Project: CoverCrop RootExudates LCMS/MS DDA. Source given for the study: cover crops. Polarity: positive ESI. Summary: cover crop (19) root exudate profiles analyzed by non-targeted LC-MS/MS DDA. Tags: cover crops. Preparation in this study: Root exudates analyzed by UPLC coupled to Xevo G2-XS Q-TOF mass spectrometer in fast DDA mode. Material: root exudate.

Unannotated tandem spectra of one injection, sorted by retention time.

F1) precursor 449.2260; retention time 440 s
361.311 : 1000; 100.113 : 893; 155.069 : 667; 196.141 : 619; 387.251 : 616; 222.087 : 595; 431.279 : 559; 114.087 : 524; 207.062 : 512; 296.175 : 488

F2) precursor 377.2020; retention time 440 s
337.141 : 1000; 293.159 : 174; 111.051 : 96; 156.069 : 90; 359.221 : 90; 337.174 : 87; 244.145 : 82; 290.146 : 76; 363.161 : 69; 245.074 : 59

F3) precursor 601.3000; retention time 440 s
552.337 : 1000; 490.006 : 637; 572.828 : 620; 572.297 : 554; 502.221 : 546; 390.220 : 463; 414.674 : 413; 435.114 : 413; 509.218 : 413; 585.255 : 413

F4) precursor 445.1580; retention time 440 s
303.090 : 1000; 154.125 : 735; 248.141 : 654; 363.133 : 404; 97.067 : 401; 255.210 : 397; 245.181 : 353; 279.207 : 346; 445.153 : 338; 272.215 : 331

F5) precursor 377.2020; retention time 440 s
337.139 : 1000; 337.154 : 421; 293.154 : 320; 217.098 : 186; 127.037 : 180; 290.149 : 174; 337.121 : 160; 111.049 : 145; 361.219 : 123; 232.108 : 118

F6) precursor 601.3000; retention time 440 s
341.145 : 1000; 566.348 : 987; 482.273 : 870; 89.064 : 753; 385.097 : 675; 449.239 : 623; 239.096 : 597; 263.131 : 597; 311.230 : 584; 380.126 : 571

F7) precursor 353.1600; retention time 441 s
285.188 : 1000; 192.107 : 223; 295.168 : 214; 169.105 : 158; 192.157 : 151; 157.103 : 145; 207.135 : 139; 313.179 : 121; 272.027 : 117; 133.069 : 115

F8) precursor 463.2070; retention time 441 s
423.184 : 1000; 445.225 : 438; 201.201 : 386; 446.223 : 373; 199.152 : 331; 177.031 : 301; 348.144 : 271; 347.217 : 265; 223.128 : 253; 445.203 : 247

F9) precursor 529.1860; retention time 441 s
207.069 : 1000; 149.025 : 632; 511.275 : 336; 511.299 : 232; 529.189 : 217; 512.358 : 190; 208.070 : 181; 511.316 : 163; 243.159 : 154; 85.033 : 148

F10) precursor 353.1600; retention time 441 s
285.189 : 1000; 145.110 : 562; 313.187 : 446; 192.104 : 245; 105.079 : 234; 122.094 : 230; 230.176 : 186; 193.131 : 144; 318.137 : 139; 133.101 : 129

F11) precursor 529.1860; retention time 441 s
149.023 : 1000; 207.064 : 491; 207.075 : 437; 265.110 : 289; 372.282 : 173; 285.128 : 142; 184.135 : 136; 219.165 : 130; 314.276 : 119; 285.329 : 108

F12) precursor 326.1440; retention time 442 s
262.157 : 1000; 262.167 : 981; 280.169 : 971; 281.158 : 885; 194.097 : 875; 266.133 : 829; 222.129 : 430; 280.184 : 428; 263.165 : 396; 263.147 : 346

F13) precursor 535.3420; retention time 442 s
490.293 : 1000; 407.197 : 854; 215.142 : 820; 517.287 : 764; 519.247 : 719; 518.315 : 708; 430.257 : 618; 443.307 : 607; 267.121 : 539; 495.224 : 528

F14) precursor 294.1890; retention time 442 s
161.067 : 1000; 251.097 : 879; 262.088 : 767; 161.057 : 679; 145.063 : 655; 150.103 : 531; 211.117 : 510; 91.058 : 502; 185.145 : 502; 119.086 : 484

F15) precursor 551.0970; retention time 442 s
207.063 : 1000; 229.058 : 839; 511.168 : 686; 229.044 : 671; 179.033 : 573; 471.241 : 567; 385.111 : 510; 265.961 : 482; 489.319 : 378; 405.225 : 336

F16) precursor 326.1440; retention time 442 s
262.159 : 1000; 281.155 : 932; 266.129 : 871; 280.170 : 518; 249.132 : 491; 267.145 : 367; 185.100 : 358; 198.093 : 355; 225.129 : 330; 222.127 : 321

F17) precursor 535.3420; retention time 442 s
281.175 : 1000; 229.050 : 735; 349.218 : 522; 431.254 : 496; 405.157 : 436; 154.167 : 427; 478.393 : 424; 313.171 : 419; 365.149 : 376; 408.741 : 376

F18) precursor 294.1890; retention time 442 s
161.061 : 1000; 279.200 : 401; 279.094 : 269; 237.107 : 256; 262.092 : 250; 211.116 : 229; 222.093 : 221; 252.098 : 204; 133.059 : 166; 249.075 : 144

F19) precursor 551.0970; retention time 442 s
229.047 : 1000; 179.034 : 313; 490.278 : 295; 201.174 : 260; 207.068 : 248; 511.303 : 241; 306.126 : 237; 81.078 : 225; 469.080 : 221; 249.123 : 194

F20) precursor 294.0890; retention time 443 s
147.114 : 1000; 161.066 : 925; 133.059 : 875; 161.059 : 796; 279.101 : 722; 133.069 : 568; 105.075 : 553; 107.053 : 547; 218.066 : 502; 174.082 : 418

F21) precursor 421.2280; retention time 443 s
149.025 : 1000; 380.234 : 881; 224.070 : 836; 318.217 : 806; 334.278 : 672; 225.101 : 642; 223.169 : 597; 137.100 : 582; 340.215 : 552; 306.214 : 522

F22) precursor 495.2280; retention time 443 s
231.141 : 1000; 265.102 : 761; 437.156 : 739; 245.148 : 705; 478.224 : 637; 214.145 : 625; 207.064 : 580; 410.236 : 534; 191.073 : 512; 449.342 : 455

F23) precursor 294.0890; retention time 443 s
161.062 : 1000; 279.094 : 709; 209.093 : 462; 251.094 : 455; 279.215 : 436; 278.082 : 431; 279.203 : 372; 202.158 : 372; 211.108 : 372; 266.123 : 369

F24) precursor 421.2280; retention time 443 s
294.258 : 1000; 405.329 : 923; 209.088 : 891; 100.119 : 808; 138.095 : 808; 221.115 : 795; 314.169 : 667; 80.950 : 654; 380.275 : 641; 210.159 : 628

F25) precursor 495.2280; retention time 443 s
437.139 : 1000; 379.118 : 826; 228.158 : 532; 336.239 : 523; 331.188 : 459; 400.171 : 459; 389.207 : 422; 154.122 : 413; 399.238 : 413; 214.048 : 404

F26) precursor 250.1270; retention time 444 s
235.138 : 1000; 235.147 : 277; 222.127 : 207; 220.114 : 157; 221.120 : 142; 159.120 : 96; 131.086 : 94; 111.055 : 68; 131.094 : 55; 145.099 : 54

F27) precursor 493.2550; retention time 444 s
411.168 : 1000; 377.106 : 941; 271.160 : 834; 437.153 : 774; 435.210 : 631; 452.313 : 548; 123.118 : 536; 145.081 : 536; 465.228 : 524; 283.254 : 488

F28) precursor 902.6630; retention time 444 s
902.656 : 1000; 326.758 : 31; 887.082 : 18; 341.248 : 17; 433.224 : 17; 475.745 : 13; 734.335 : 13; 843.942 : 13; 861.277 : 13; 696.992 : 13

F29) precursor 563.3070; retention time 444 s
563.309 : 1000; 149.021 : 465; 207.075 : 330; 207.062 : 325; 265.103 : 303; 89.061 : 288; 546.358 : 276; 375.311 : 248; 149.028 : 213; 421.184 : 205

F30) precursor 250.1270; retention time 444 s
235.135 : 1000; 235.147 : 657; 220.115 : 425; 159.119 : 369; 234.132 : 313; 235.122 : 288; 221.127 : 246; 96.096 : 236; 131.083 : 216; 131.090 : 211

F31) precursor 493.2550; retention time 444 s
197.094 : 1000; 292.145 : 632; 373.196 : 632; 179.154 : 609; 461.256 : 563; 122.110 : 540; 458.328 : 517; 439.328 : 494; 209.100 : 482; 360.300 : 471

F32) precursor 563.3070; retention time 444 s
563.302 : 1000; 323.151 : 454; 265.105 : 319; 207.064 : 239; 265.119 : 156; 149.023 : 126; 207.080 : 119; 277.186 : 117; 535.278 : 105; 266.255 : 102

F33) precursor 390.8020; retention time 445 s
248.215 : 1000; 100.112 : 911; 266.208 : 822; 129.022 : 635; 282.260 : 560; 208.097 : 509; 234.081 : 462; 213.201 : 416; 201.192 : 377; 283.245 : 373

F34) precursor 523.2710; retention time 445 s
381.151 : 1000; 213.824 : 819; 482.244 : 783; 207.063 : 723; 412.071 : 723; 417.262 : 711; 392.178 : 698; 394.223 : 698; 409.142 : 675; 465.387 : 554

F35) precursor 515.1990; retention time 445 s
308.131 : 1000; 309.138 : 85; 309.124 : 77; 265.082 : 69; 191.069 : 57; 403.276 : 54; 487.243 : 51; 351.135 : 42; 235.147 : 40; 443.337 : 37

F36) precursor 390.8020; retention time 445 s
129.017 : 1000; 248.214 : 381; 256.726 : 307; 114.091 : 271; 248.720 : 270; 100.112 : 258; 283.256 : 230; 305.048 : 208; 166.123 : 198; 248.225 : 181

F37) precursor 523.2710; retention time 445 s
309.082 : 1000; 487.219 : 945; 487.761 : 835; 453.113 : 822; 151.076 : 781; 317.167 : 753; 161.058 : 671; 310.925 : 630; 483.264 : 630; 228.164 : 616

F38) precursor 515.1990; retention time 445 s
308.132 : 1000; 309.134 : 132; 306.173 : 68; 311.184 : 65; 338.148 : 60; 515.195 : 60; 148.134 : 56; 191.074 : 44; 456.215 : 42; 507.765 : 41

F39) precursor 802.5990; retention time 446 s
802.602 : 1000; 413.178 : 733; 665.336 : 54; 772.067 : 29; 567.173 : 26; 786.367 : 22; 753.280 : 20; 329.135 : 19; 577.632 : 19; 419.245 : 19

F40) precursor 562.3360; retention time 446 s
519.278 : 1000; 235.130 : 813; 175.103 : 773; 275.196 : 760; 159.124 : 733; 253.151 : 667; 135.079 : 640; 231.189 : 640; 544.306 : 640; 515.265 : 627

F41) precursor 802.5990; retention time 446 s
802.606 : 1000; 413.180 : 843; 414.189 : 44; 538.264 : 40; 441.365 : 32; 672.862 : 30; 265.115 : 26; 735.518 : 26; 464.247 : 23; 788.537 : 22

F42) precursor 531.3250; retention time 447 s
287.166 : 1000; 348.661 : 957; 440.118 : 899; 425.233 : 783; 105.072 : 739; 173.140 : 667; 180.980 : 667; 514.390 : 667; 134.098 : 580; 433.261 : 580

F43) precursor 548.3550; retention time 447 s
133.084 : 1000; 133.092 : 929; 548.356 : 918; 275.200 : 904; 175.114 : 644; 89.059 : 584; 121.070 : 453; 403.232 : 370; 276.207 : 361; 443.271 : 351

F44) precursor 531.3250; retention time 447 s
367.122 : 1000; 165.091 : 990; 314.235 : 933; 403.249 : 905; 456.388 : 834; 264.138 : 806; 263.125 : 772; 350.125 : 707; 209.124 : 693; 245.122 : 693

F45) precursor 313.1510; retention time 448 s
295.172 : 1000; 227.107 : 272; 97.072 : 244; 211.109 : 236; 225.171 : 224; 243.108 : 203; 143.087 : 181; 215.111 : 155; 257.128 : 154; 153.073 : 131

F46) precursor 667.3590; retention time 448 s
667.354 : 1000; 355.204 : 971; 355.189 : 317; 265.113 : 226; 356.211 : 217; 321.123 : 122; 207.079 : 115; 533.653 : 108; 586.325 : 85; 344.150 : 83

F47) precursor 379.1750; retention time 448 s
297.185 : 1000; 298.189 : 198; 227.113 : 175; 185.069 : 130; 95.087 : 118; 358.146 : 113; 161.069 : 111; 180.159 : 111; 338.210 : 106; 293.158 : 104

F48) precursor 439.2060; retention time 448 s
185.138 : 1000; 138.044 : 985; 173.088 : 836; 219.142 : 836; 423.253 : 778; 109.102 : 776; 333.221 : 761; 95.087 : 760; 211.102 : 717; 334.159 : 717

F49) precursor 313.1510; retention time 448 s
295.171 : 1000; 227.112 : 217; 227.104 : 169; 296.172 : 150; 296.186 : 149; 211.110 : 139; 205.090 : 123; 197.092 : 114; 243.102 : 112; 211.121 : 101

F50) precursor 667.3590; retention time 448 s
667.351 : 1000; 355.202 : 340; 355.223 : 147; 265.105 : 137; 215.090 : 85; 662.454 : 78; 353.205 : 64; 609.401 : 60; 414.136 : 59; 576.218 : 57

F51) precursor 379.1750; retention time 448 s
297.189 : 1000; 162.058 : 417; 156.092 : 380; 109.063 : 350; 293.138 : 342; 354.074 : 319; 146.082 : 313; 136.116 : 258; 319.274 : 258; 100.109 : 252

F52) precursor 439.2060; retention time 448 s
100.110 : 1000; 213.166 : 864; 133.092 : 848; 407.213 : 788; 130.055 : 758; 135.116 : 697; 264.080 : 682; 246.167 : 667; 340.976 : 667; 166.122 : 652

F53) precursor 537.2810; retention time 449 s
520.306 : 1000; 497.288 : 819; 496.315 : 799; 219.123 : 711; 453.156 : 711; 408.212 : 663; 265.121 : 615; 160.127 : 603; 380.327 : 603; 351.166 : 590

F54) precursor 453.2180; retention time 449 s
453.217 : 1000; 83.067 : 982; 435.244 : 628; 413.190 : 540; 223.152 : 522; 367.207 : 513; 411.345 : 513; 309.179 : 460; 395.162 : 460; 390.189 : 451

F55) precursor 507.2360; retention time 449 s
213.102 : 1000; 417.294 : 949; 466.295 : 937; 407.217 : 924; 490.251 : 886; 134.110 : 861; 489.257 : 823; 391.223 : 810; 243.095 : 759; 356.082 : 747

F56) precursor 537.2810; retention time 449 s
519.267 : 1000; 497.323 : 944; 273.054 : 902; 441.244 : 888; 207.072 : 817; 207.102 : 775; 454.205 : 761; 285.223 : 718; 390.270 : 718; 355.218 : 676

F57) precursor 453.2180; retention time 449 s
235.177 : 1000; 218.123 : 971; 302.249 : 971; 114.091 : 912; 334.226 : 838; 69.069 : 765; 211.113 : 765; 386.139 : 735; 435.233 : 735; 303.213 : 721

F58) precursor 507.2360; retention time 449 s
107.089 : 1000; 490.287 : 756; 407.201 : 733; 408.217 : 663; 277.148 : 617; 467.254 : 605; 282.133 : 570; 241.129 : 523; 257.122 : 512; 489.248 : 506

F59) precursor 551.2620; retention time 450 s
492.232 : 1000; 511.320 : 654; 452.350 : 580; 488.351 : 486; 534.311 : 411; 351.652 : 402; 163.038 : 392; 452.313 : 383; 509.873 : 383; 414.175 : 337

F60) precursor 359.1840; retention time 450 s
129.024 : 1000; 129.016 : 874; 139.007 : 871; 131.085 : 339; 207.136 : 318; 116.066 : 311; 330.257 : 304; 319.231 : 277; 106.079 : 242; 278.210 : 242

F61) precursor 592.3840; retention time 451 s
133.088 : 1000; 89.061 : 462; 275.203 : 422; 175.112 : 375; 89.067 : 351; 177.113 : 270; 487.295 : 226; 575.377 : 215; 231.170 : 180; 592.381 : 174

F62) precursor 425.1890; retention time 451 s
407.239 : 1000; 145.023 : 945; 139.079 : 730; 161.100 : 719; 393.186 : 707; 385.231 : 580; 195.198 : 558; 123.083 : 515; 225.112 : 472; 229.158 : 462

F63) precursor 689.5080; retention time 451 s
487.764 : 1000; 500.241 : 761; 561.351 : 701; 381.203 : 686; 266.122 : 656; 347.203 : 611; 482.244 : 611; 157.058 : 567; 428.202 : 567; 664.264 : 567

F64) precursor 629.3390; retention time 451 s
602.269 : 1000; 565.823 : 899; 353.183 : 646; 568.351 : 646; 301.078 : 633; 463.798 : 583; 497.702 : 570; 293.150 : 519; 500.332 : 519; 585.260 : 514

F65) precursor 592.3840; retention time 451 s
133.087 : 1000; 275.196 : 637; 177.114 : 482; 89.059 : 419; 275.208 : 388; 165.089 : 381; 175.111 : 377; 557.368 : 348; 487.300 : 344; 165.098 : 289

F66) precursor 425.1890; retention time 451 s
116.110 : 1000; 385.782 : 816; 81.073 : 781; 407.264 : 748; 142.170 : 643; 385.138 : 643; 410.212 : 586; 147.124 : 540; 253.946 : 517; 381.205 : 506

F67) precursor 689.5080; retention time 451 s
689.518 : 1000; 313.097 : 90; 289.192 : 72; 446.220 : 65; 478.245 : 59; 651.170 : 57; 665.691 : 54; 536.324 : 53; 624.866 : 52; 182.131 : 50

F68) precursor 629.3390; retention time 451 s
629.346 : 1000; 335.195 : 82; 368.698 : 61; 306.107 : 57; 574.464 : 45; 502.261 : 45; 556.344 : 42; 534.965 : 41; 440.334 : 37; 375.196 : 37

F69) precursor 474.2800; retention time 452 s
369.190 : 1000; 103.041 : 782; 251.168 : 726; 383.213 : 477; 175.119 : 313; 219.136 : 306; 337.203 : 279; 323.198 : 272; 231.142 : 212; 355.183 : 177

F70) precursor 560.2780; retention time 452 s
551.314 : 1000; 185.069 : 698; 166.127 : 629; 501.176 : 524; 266.216 : 506; 294.221 : 487; 516.339 : 450; 460.376 : 432; 191.058 : 413; 361.235 : 413

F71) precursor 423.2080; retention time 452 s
405.266 : 1000; 391.211 : 923; 279.147 : 821; 383.170 : 796; 139.074 : 783; 383.217 : 771; 201.130 : 632; 383.194 : 599; 365.181 : 569; 113.021 : 543

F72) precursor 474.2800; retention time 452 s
369.190 : 1000; 383.204 : 771; 251.166 : 625; 175.117 : 516; 103.036 : 480; 103.044 : 406; 87.046 : 404; 219.146 : 381; 147.065 : 363; 219.136 : 355

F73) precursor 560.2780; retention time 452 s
458.272 : 1000; 531.768 : 1000; 187.136 : 789; 531.277 : 706; 465.306 : 704; 317.124 : 690; 406.728 : 676; 521.066 : 620; 493.265 : 606; 485.374 : 563

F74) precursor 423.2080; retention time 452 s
95.094 : 1000; 377.232 : 859; 363.227 : 847; 347.196 : 812; 249.193 : 765; 336.130 : 753; 123.019 : 635; 344.252 : 612; 305.222 : 600; 353.234 : 588

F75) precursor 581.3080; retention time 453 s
153.099 : 1000; 283.123 : 898; 341.228 : 858; 227.115 : 735; 447.232 : 735; 283.182 : 715; 553.298 : 715; 553.800 : 715; 564.266 : 694; 461.204 : 674

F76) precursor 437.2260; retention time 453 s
109.113 : 1000; 289.253 : 955; 122.105 : 864; 152.071 : 849; 95.091 : 758; 254.168 : 758; 173.130 : 697; 355.064 : 697; 199.156 : 682; 210.150 : 682

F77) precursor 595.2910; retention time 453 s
507.331 : 1000; 577.307 : 959; 385.181 : 533; 230.052 : 508; 529.924 : 500; 509.416 : 435; 521.252 : 435; 402.256 : 410; 529.376 : 410; 435.158 : 361

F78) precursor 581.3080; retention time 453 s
383.845 : 1000; 564.795 : 778; 310.161 : 679; 521.277 : 666; 335.789 : 654; 521.227 : 617; 223.080 : 605; 545.329 : 592; 564.307 : 580; 281.100 : 531

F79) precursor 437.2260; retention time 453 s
437.220 : 1000; 121.104 : 790; 378.231 : 742; 310.173 : 704; 227.188 : 695; 377.246 : 599; 197.045 : 542; 123.051 : 533; 183.049 : 533; 152.075 : 504

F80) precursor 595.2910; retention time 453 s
281.159 : 1000; 429.275 : 975; 339.208 : 901; 521.283 : 840; 523.827 : 741; 410.230 : 617; 481.261 : 543; 551.321 : 494; 554.965 : 494; 233.122 : 481

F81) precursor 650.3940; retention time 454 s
90.069 : 1000; 103.037 : 865; 570.339 : 854; 271.063 : 831; 610.264 : 831; 169.094 : 797; 347.195 : 741; 300.175 : 708; 325.208 : 674; 147.075 : 528

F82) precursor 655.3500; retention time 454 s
602.716 : 1000; 369.920 : 941; 345.205 : 926; 507.782 : 912; 317.157 : 838; 512.209 : 632; 638.340 : 618; 232.107 : 588; 339.118 : 588; 647.350 : 588

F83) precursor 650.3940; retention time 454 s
650.401 : 1000; 494.203 : 424; 522.324 : 402; 451.299 : 397; 598.269 : 348; 353.172 : 342; 545.293 : 342; 87.050 : 299; 337.146 : 294; 642.414 : 256

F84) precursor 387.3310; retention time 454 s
268.263 : 1000; 269.267 : 250; 224.128 : 85; 261.076 : 70; 347.210 : 61; 157.102 : 56; 148.050 : 52; 265.202 : 51; 313.186 : 51; 341.270 : 51

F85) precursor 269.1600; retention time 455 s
195.117 : 1000; 195.126 : 625; 251.182 : 574; 185.095 : 564; 199.137 : 519; 211.113 : 495; 252.182 : 478; 187.112 : 455; 145.108 : 451; 183.122 : 334

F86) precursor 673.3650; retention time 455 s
656.387 : 1000; 334.217 : 537; 221.046 : 362; 427.079 : 362; 456.780 : 349; 281.177 : 335; 229.069 : 316; 463.212 : 316; 632.984 : 316; 633.158 : 316

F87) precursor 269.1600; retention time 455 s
211.112 : 1000; 199.142 : 512; 211.123 : 363; 199.113 : 312; 195.116 : 302; 251.186 : 295; 198.129 : 277; 185.100 : 270; 197.097 : 260; 169.100 : 253

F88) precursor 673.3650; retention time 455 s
180.180 : 1000; 496.260 : 932; 480.692 : 897; 597.382 : 897; 637.380 : 897; 256.082 : 880; 512.274 : 880; 141.061 : 828; 592.196 : 741; 644.891 : 741

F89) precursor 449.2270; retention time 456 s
431.242 : 1000; 432.273 : 249; 361.178 : 153; 389.323 : 153; 432.229 : 140; 432.254 : 140; 249.085 : 117; 233.181 : 112; 339.169 : 112; 367.058 : 112

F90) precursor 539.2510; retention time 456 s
255.083 : 1000; 403.280 : 895; 499.296 : 722; 265.113 : 650; 351.699 : 496; 453.128 : 461; 255.092 : 446; 265.098 : 443; 416.215 : 400; 481.133 : 391

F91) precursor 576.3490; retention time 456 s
404.246 : 1000; 265.110 : 818; 559.788 : 818; 295.133 : 649; 532.284 : 649; 233.199 : 610; 208.147 : 571; 304.152 : 559; 117.964 : 545; 213.115 : 532

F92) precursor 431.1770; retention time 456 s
303.213 : 1000; 317.218 : 956; 303.082 : 869; 321.221 : 691; 431.177 : 687; 413.347 : 634; 173.136 : 590; 277.175 : 580; 125.100 : 569; 326.161 : 515

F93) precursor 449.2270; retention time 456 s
431.234 : 1000; 431.271 : 361; 432.241 : 293; 279.119 : 288; 449.225 : 258; 363.207 : 214; 363.159 : 194; 248.719 : 191; 369.267 : 167; 127.031 : 151

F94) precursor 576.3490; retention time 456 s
343.165 : 1000; 226.179 : 783; 183.148 : 661; 224.116 : 591; 297.159 : 461; 559.216 : 435; 195.104 : 426; 254.155 : 426; 467.287 : 426; 324.101 : 391

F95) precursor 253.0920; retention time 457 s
211.113 : 1000; 196.092 : 233; 212.122 : 208; 147.124 : 119; 238.126 : 91; 133.105 : 90; 196.117 : 81; 213.077 : 76; 172.102 : 65; 110.100 : 63

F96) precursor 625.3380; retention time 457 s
218.132 : 1000; 607.401 : 915; 459.296 : 746; 608.259 : 729; 370.145 : 695; 355.692 : 678; 378.184 : 678; 345.110 : 661; 449.293 : 661; 230.123 : 610

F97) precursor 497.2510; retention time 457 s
259.136 : 1000; 369.252 : 1000; 457.252 : 857; 409.249 : 794; 175.110 : 730; 314.248 : 730; 416.200 : 698; 138.132 : 667; 317.155 : 635; 341.168 : 619

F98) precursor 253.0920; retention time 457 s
211.113 : 1000; 95.085 : 259; 183.087 : 244; 196.086 : 237; 225.160 : 236; 107.084 : 228; 191.090 : 220; 196.111 : 197; 225.142 : 173; 147.119 : 165

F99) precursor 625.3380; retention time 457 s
315.113 : 1000; 547.208 : 955; 544.239 : 849; 589.350 : 849; 399.112 : 818; 266.159 : 803; 477.270 : 803; 566.237 : 803; 568.144 : 773; 538.231 : 743

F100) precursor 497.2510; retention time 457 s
497.251 : 1000; 364.143 : 228; 437.378 : 203; 310.192 : 185; 453.151 : 175; 263.121 : 172; 274.232 : 157; 398.169 : 148; 463.228 : 148; 367.070 : 145

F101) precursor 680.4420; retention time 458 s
133.088 : 1000; 177.113 : 646; 89.061 : 317; 231.180 : 266; 667.954 : 256; 680.432 : 246; 535.303 : 230; 276.221 : 210; 175.118 : 203; 131.077 : 186

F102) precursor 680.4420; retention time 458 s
133.089 : 1000; 680.445 : 570; 177.114 : 417; 275.202 : 383; 221.143 : 273; 663.439 : 221; 664.433 : 203; 175.111 : 188; 89.058 : 185; 265.163 : 166

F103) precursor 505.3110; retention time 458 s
149.084 : 1000; 437.210 : 892; 461.295 : 882; 448.247 : 608; 464.254 : 578; 338.142 : 529; 413.263 : 529; 131.062 : 490; 143.112 : 490; 367.726 : 461

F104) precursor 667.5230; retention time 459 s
445.118 : 1000; 367.220 : 763; 579.452 : 750; 651.371 : 738; 359.169 : 663; 536.455 : 620; 272.139 : 613; 353.332 : 613; 623.196 : 602; 526.278 : 600

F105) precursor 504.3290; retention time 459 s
413.252 : 1000; 89.062 : 633; 133.087 : 568; 175.104 : 424; 219.141 : 419; 175.116 : 381; 263.164 : 359; 161.099 : 325; 413.278 : 299; 133.068 : 294

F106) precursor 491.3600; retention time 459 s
421.717 : 1000; 239.184 : 898; 409.307 : 875; 473.367 : 807; 278.160 : 784; 448.236 : 763; 342.171 : 738; 203.118 : 727; 235.156 : 727; 154.137 : 716

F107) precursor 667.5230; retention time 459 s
469.768 : 1000; 467.364 : 944; 325.162 : 854; 291.114 : 742; 649.527 : 719; 213.161 : 528; 624.341 : 528; 651.355 : 450; 579.443 : 427; 284.220 : 405

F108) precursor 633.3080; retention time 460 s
572.303 : 1000; 616.280 : 896; 105.076 : 811; 138.130 : 776; 602.304 : 758; 110.062 : 741; 445.171 : 724; 617.350 : 724; 132.101 : 690; 543.864 : 638

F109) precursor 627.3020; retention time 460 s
627.309 : 1000; 559.333 : 42; 375.183 : 39; 497.280 : 37; 345.266 : 33; 472.268 : 32; 411.209 : 31; 121.101 : 30; 529.293 : 29; 255.100 : 28

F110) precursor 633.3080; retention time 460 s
410.348 : 1000; 175.099 : 977; 446.266 : 659; 545.227 : 591; 352.207 : 580; 567.677 : 568; 616.267 : 534; 462.781 : 523; 265.107 : 489; 327.089 : 489

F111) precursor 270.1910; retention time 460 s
213.161 : 1000; 199.139 : 734; 185.121 : 665; 227.167 : 527; 119.090 : 447; 255.107 : 444; 211.111 : 385; 222.130 : 332; 253.106 : 302; 143.087 : 290

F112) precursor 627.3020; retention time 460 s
583.306 : 1000; 584.313 : 940; 555.788 : 855; 341.119 : 723; 413.181 : 590; 423.757 : 590; 158.090 : 578; 207.057 : 543; 509.297 : 530; 344.321 : 518

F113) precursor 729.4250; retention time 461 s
453.185 : 1000; 367.136 : 907; 611.358 : 723; 539.211 : 712; 643.259 : 603

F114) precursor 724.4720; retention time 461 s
133.087 : 1000; 707.460 : 383; 275.203 : 305; 619.365 : 266; 345.156 : 256; 241.113 : 241; 155.067 : 241; 155.075 : 222; 708.467 : 171; 87.047 : 159

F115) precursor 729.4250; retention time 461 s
367.138 : 1000; 557.226 : 795; 625.241 : 522; 643.259 : 493; 539.217 : 465; 281.100 : 418; 453.173 : 399; 281.111 : 386; 471.182 : 377

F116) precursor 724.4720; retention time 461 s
155.076 : 1000; 707.455 : 855; 275.205 : 589; 177.116 : 489; 155.066 : 471; 619.370 : 466; 579.343 : 429; 133.086 : 428; 173.084 : 398; 89.058 : 394

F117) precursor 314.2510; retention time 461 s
211.117 : 1000; 225.139 : 190; 212.116 : 161; 204.094 : 150; 69.074 : 118; 229.132 : 112; 183.121 : 103; 163.110 : 93; 168.093 : 93; 212.126 : 84

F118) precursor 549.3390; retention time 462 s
436.864 : 1000; 89.064 : 572; 275.169 : 484; 130.046 : 348; 487.315 : 348; 532.236 : 323; 531.329 : 286; 211.158 : 280; 150.094 : 273; 234.196 : 267
